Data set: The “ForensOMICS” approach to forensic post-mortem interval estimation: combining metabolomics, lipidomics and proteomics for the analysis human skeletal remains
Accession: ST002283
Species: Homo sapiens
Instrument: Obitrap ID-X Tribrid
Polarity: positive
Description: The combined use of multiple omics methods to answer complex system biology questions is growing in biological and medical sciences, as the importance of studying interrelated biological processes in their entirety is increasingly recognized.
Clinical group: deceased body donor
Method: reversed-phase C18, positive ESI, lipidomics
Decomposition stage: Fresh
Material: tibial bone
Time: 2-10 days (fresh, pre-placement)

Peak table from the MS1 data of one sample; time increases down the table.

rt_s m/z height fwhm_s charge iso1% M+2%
616 968.8083 6.1e5 6 1 69 -
616 979.8008 4.5e5 7 - - -
616 791.5930 4.3e5 4 - - -
616 923.8127 4.2e5 8 - - -
616 921.6913 4.0e5 11 - - -
617 848.7332 1.5e6 18 - - -
617 901.6880 4.2e5 11 1 63 -
617 636.7807 4.2e5 4 - - -
617 1002.8323 5.3e5 10 - - -
617 383.3316 4.5e5 4 - - -
618 938.7801 6.3e5 8 - - -
618 868.7844 5.5e5 5 - - -
618 902.7795 2.4e6 12 1 60 -
618 835.5850 1.6e6 10 - - -
618 857.5981 1.4e6 10 - - -
618 814.5758 1.3e6 2 - - -
618 875.7526 1.3e6 16 - - -
618 992.7445 1.1e6 2 - - -
618 849.7365 1.1e6 11 - - -
618 948.7177 1.0e6 8 - - -
618 824.6967 9.3e5 6 - - -
618 924.1396 6.8e5 3 - - -
618 980.8479 6.6e5 15 - - -
618 716.5515 6.2e5 2 - - -
618 888.1096 5.9e5 4 - - -
618 939.8389 5.7e5 6 - - -
618 771.0507 5.7e5 21 - - -
618 967.7972 5.4e5 12 - - -
618 1006.8243 5.1e5 9 - - -
618 912.8122 4.6e5 8 - - -
618 1185.8470 4.3e5 6 - - -
618 629.4669 4.3e5 9 - - -
618 822.5729 4.3e5 22 - - -
618 576.4104 4.3e5 10 - - -
618 1038.8887 4.2e5 3 - - -
618 858.7567 4.2e5 3 - - -
618 563.0691 4.4e5 8 - - -
620 826.7108 6.3e5 6 - - -
620 911.8053 2.3e6 16 - - -
620 825.6996 5.7e5 6 - - -
